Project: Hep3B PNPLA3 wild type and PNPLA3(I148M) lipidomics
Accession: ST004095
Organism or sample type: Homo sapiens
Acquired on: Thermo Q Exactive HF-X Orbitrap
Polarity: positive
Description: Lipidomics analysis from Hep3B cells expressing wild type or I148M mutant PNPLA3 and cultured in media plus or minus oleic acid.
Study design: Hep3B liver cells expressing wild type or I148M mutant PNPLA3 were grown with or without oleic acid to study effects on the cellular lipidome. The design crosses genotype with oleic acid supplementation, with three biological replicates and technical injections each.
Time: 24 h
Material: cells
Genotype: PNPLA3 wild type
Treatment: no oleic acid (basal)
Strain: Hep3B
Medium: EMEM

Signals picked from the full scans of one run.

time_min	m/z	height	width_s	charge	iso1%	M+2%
14.21	1120.7707	1.3e6	8	1	75	33
14.22	827.6342	1.7e6	32	-	-	-
14.22	891.6657	1.2e6	14	1	39	-
14.22	683.6571	8.6e5	46	-	-	-
14.24	614.5480	5.1e6	6	1	42	8
14.24	636.6031	9.7e5	6	1	35	-
14.25	592.5662	5.4e6	7	1	43	10
14.25	574.5556	5.1e6	7	1	45	13
14.25	807.6350	3.9e6	13	-	-	-
14.25	665.5121	1.8e6	6	1	48	-
14.25	782.6535	7.3e5	7	1	75	-
14.25	630.5224	7.0e5	5	-	-	-
14.25	804.6306	6.9e5	9	1	65	-
14.26	890.6625	2.0e6	15	-	-	-
14.26	660.5565	1.7e6	7	1	39	-
14.26	848.6124	1.3e6	15	-	-	-
14.26	1202.0971	1.0e6	4	1	68	-
14.28	1229.0623	8.7e5	5	1	86	-
14.30	796.6211	6.2e6	13	1	45	13
14.30	346.3332	2.6e6	5	1	16	-
14.30	626.5138	2.6e6	5	1	45	-
14.30	1198.0896	2.4e6	5	1	101	34
14.30	808.6367	2.1e6	12	1	28	-
14.30	570.5470	1.9e6	6	1	46	-
14.31	781.6198	7.6e6	10	1	40	12
14.31	605.5841	5.8e6	6	1	40	-
14.31	820.5840	4.9e6	7	1	60	-
14.31	636.5557	4.0e6	7	1	48	-
14.31	862.6313	2.8e6	11	1	63	-
14.31	299.2578	2.2e6	5	1	18	-
14.31	667.5275	1.5e6	7	1	49	-
14.31	844.5816	1.4e6	5	1	49	-
14.31	1191.0462	7.9e5	5	-	-	-
14.31	619.5293	7.8e5	6	-	-	-
14.31	1424.1642	7.2e5	5	-	-	-
14.31	577.4800	6.9e5	5	-	-	-
14.31	609.5334	6.7e5	4	-	-	-
14.33	1398.1489	1.7e6	6	1	111	53
14.33	938.6765	1.2e6	7	1	49	-
14.33	886.6282	8.1e5	7	-	-	-
14.33	604.4993	7.7e5	6	-	-	-
14.33	1611.2100	7.7e5	7	-	-	-
14.33	853.5877	6.4e5	4	-	-	-
14.33	619.4698	6.1e5	7	-	-	-
14.34	778.6162	1.7e6	8	1	63	-
14.34	1372.1323	8.6e5	5	-	-	-
14.35	662.5719	2.5e6	8	1	54	-
14.35	738.6241	2.4e6	6	1	65	-
14.35	800.5545	1.2e6	16	-	-	-
14.35	629.5093	9.6e5	8	-	-	-
14.35	742.5360	8.3e5	5	-	-	-
14.35	1263.8285	8.0e5	4	-	-	-
14.35	946.5727	7.0e5	9	-	-	-
14.37	756.6352	6.5e6	8	1	55	16
14.37	762.6394	4.4e6	8	1	37	-
14.37	631.5658	3.0e6	11	1	42	-
14.37	794.5669	1.6e6	11	1	68	-
14.37	852.5875	1.5e6	9	-	-	-
14.37	579.5347	1.3e6	6	1	44	-
14.37	1391.1045	1.3e6	11	1	113	-
14.37	576.5708	1.2e6	5	-	-	-
14.37	603.4955	1.2e6	10	-	-	-
14.37	759.7170	9.6e5	8	-	-	-
14.37	1365.0873	8.7e5	5	1	64	-
14.37	599.5435	7.3e5	8	-	-	-
14.37	852.6460	6.9e5	14	-	-	-
14.38	858.6682	6.5e5	10	-	-	-
14.40	1551.2128	2.5e6	14	-	-	-
14.40	788.7254	1.7e6	4	-	-	-
14.40	1586.2088	9.9e5	5	-	-	-
14.40	1553.2182	8.0e5	11	-	-	-
14.40	1524.1896	7.9e5	7	-	-	-
14.41	833.6511	6.2e6	27	1	50	16
14.41	624.5553	1.8e6	9	1	56	-
14.41	598.5406	1.6e6	10	-	-	-
14.41	1417.1192	1.2e6	8	1	105	-
14.41	811.7557	1.1e6	4	-	-	-
14.43	849.6202	1.0e6	14	-	-	-
14.43	1094.7545	9.6e5	8	-	-	-
14.43	756.4811	8.6e5	12	-	-	-
14.44	1550.2091	2.9e6	13	-	-	-
14.44	1560.1929	2.5e6	12	1	113	67
14.44	1518.1449	1.4e6	11	1	90	81
14.44	818.6435	1.2e6	12	-	-	-
14.44	812.7167	9.3e5	8	-	-	-
14.44	325.2736	9.3e5	9	-	-	-
14.44	1505.2000	7.4e5	10	1	96	-
14.46	1577.2294	4.5e6	19	-	-	-
14.46	1508.1612	2.6e6	11	1	85	47
14.46	1602.2388	2.3e6	13	1	104	72
14.46	214.4128	2.0e6	8	-	-	-
14.46	807.8764	6.7e5	12	-	-	-
14.47	795.1320	2.8e6	8	-	-	-
14.47	782.1794	2.7e6	8	-	-	-
14.47	783.1710	1.5e6	10	-	-	-
14.47	796.1476	1.3e6	11	-	-	-
14.47	1558.2381	1.3e6	7	-	-	-
14.47	788.2098	1.2e6	7	-	-	-
14.47	788.4569	1.0e6	7	-	-	-
14.47	1514.1128	9.1e5	7	-	-	-
14.47	821.4715	7.3e5	12	-	-	-
14.47	768.7926	6.7e5	12	-	-	-
14.47	1095.7587	6.5e5	6	-	-	-
14.49	1492.1310	6.4e6	7	1	103	49
14.49	1556.1602	1.5e6	8	-	-	-
14.49	789.7284	1.3e6	24	-	-	-
14.49	752.5711	1.3e6	5	-	-	-
14.49	1552.2130	1.2e6	14	-	-	-
14.49	740.6404	9.6e5	5	-	-	-
14.49	302.7926	8.8e5	15	-	-	-
14.49	764.5656	6.6e5	14	-	-	-
14.50	1576.2256	4.9e6	19	-	-	-
14.50	808.6660	2.8e6	8	1	52	-
14.50	789.5335	2.6e6	15	1	37	-
14.50	936.6512	1.4e6	4	-	-	-
14.50	1568.1612	8.9e5	5	1	102	-
14.50	830.6487	7.0e5	8	-	-	-
14.52	778.5754	3.1e6	7	1	40	-
14.52	1578.2361	2.2e6	20	1	44	-
14.52	659.5972	9.8e5	7	-	-	-
14.52	1572.1898	7.7e5	6	1	141	-
14.52	527.4345	7.5e5	72	-	-	-
14.53	788.7008	6.5e6	21	1	47	15
14.53	1337.8670	4.0e6	7	1	72	33
14.53	762.6405	2.7e6	9	-	-	-
14.53	1354.8938	2.4e6	7	1	76	37
14.53	818.5907	2.3e6	17	1	47	27
14.53	1359.8477	2.0e6	6	1	62	-
14.53	788.7507	1.7e6	12	1	48	-
14.53	214.4113	1.4e6	15	-	-	-
14.53	1610.2059	1.0e6	7	1	91	-
14.55	788.7252	2.4e6	12	-	-	-
14.55	872.5669	6.9e5	25	-	-	-
14.56	681.5806	7.2e5	8	-	-	-
14.58	1598.2045	9.8e5	21	-	-	-
14.58	788.2231	9.1e5	8	1	48	-
14.58	789.0349	8.5e5	4	-	-	-
14.58	879.5872	7.9e5	15	-	-	-
14.58	1204.9021	7.0e5	11	-	-	-
14.59	1150.7825	6.2e6	7	1	69	25
14.59	826.5726	4.0e6	29	1	59	-
14.59	811.0995	1.4e6	14	-	-	-
14.59	800.1078	1.1e6	21	-	-	-
14.61	892.6060	1.6e6	13	-	-	-
14.61	946.5708	8.4e5	20	-	-	-
14.62	1599.2025	7.2e5	9	-	-	-
14.64	848.6157	2.7e6	7	1	44	-
14.64	832.6544	2.6e6	28	-	-	-
14.64	828.5751	1.0e6	28	-	-	-
14.64	718.5372	7.8e5	21	-	-	-
14.64	736.5758	6.8e5	31	-	-	-
14.64	754.5370	6.2e5	21	-	-	-
14.65	878.5859	1.3e6	16	-	-	-
14.67	565.5665	5.5e6	20	1	43	-
14.67	766.5731	7.2e5	7	-	-	-
14.67	817.6787	6.4e5	11	-	-	-
14.68	655.5648	1.0e6	8	-	-	-
14.68	602.5870	6.9e5	6	-	-	-
14.69	789.5333	1.2e6	12	-	-	-
14.69	890.6627	9.5e5	24	1	64	-
14.69	1584.1915	9.0e5	6	1	77	61
14.69	789.5505	8.9e5	9	-	-	-
14.69	764.6393	8.8e5	7	1	57	-
14.69	894.6184	7.1e5	13	-	-	-
14.69	809.5859	6.4e5	12	-	-	-
14.71	782.6539	3.3e6	7	1	53	-
14.71	804.6323	1.9e6	7	1	53	34
14.72	807.6345	6.9e6	14	1	54	13
14.72	818.5635	1.0e6	4	1	33	-
14.72	1120.7692	9.2e5	6	1	71	-
14.72	788.2195	6.5e5	8	-	-	-
14.75	841.6505	3.7e6	31	1	28	-
14.75	1328.8785	1.7e6	8	1	70	42
14.75	1333.8313	1.6e6	7	1	55	33
14.75	662.5717	9.7e5	14	1	52	-
14.75	845.6099	7.6e5	26	-	-	-
14.77	1311.8508	3.1e6	8	1	79	35
14.78	780.5522	8.8e5	34	-	-	-
14.78	468.3895	8.1e5	265	-	-	-
14.78	214.4127	8.1e5	5	-	-	-
14.78	571.4609	7.3e5	275	-	-	-
14.78	1124.7653	6.4e5	5	-	-	-
14.80	988.7304	1.3e6	10	1	61	-
14.80	1251.8295	1.2e6	8	1	67	36
14.80	860.6152	6.2e5	21	1	61	-
14.81	838.6312	7.7e6	20	1	56	-
14.81	840.6464	6.8e6	30	-	-	-
14.81	844.6067	1.8e6	16	-	-	-
14.81	568.5665	7.5e5	5	1	41	-
14.81	659.5123	7.1e5	28	-	-	-
14.81	1307.8559	6.1e5	8	1	64	-
14.81	756.5514	6.1e5	29	1	55	-
14.83	580.5656	8.4e5	8	1	46	-
14.84	686.5724	6.6e6	6	1	46	-
14.84	707.4994	2.1e6	6	1	43	22
14.84	341.3049	9.2e5	8	1	30	-
14.84	562.5558	7.9e5	8	-	-	-
14.84	602.5477	7.4e5	9	-	-	-
14.84	669.5450	6.5e5	6	-	-	-
14.86	691.5271	3.7e6	6	1	63	-
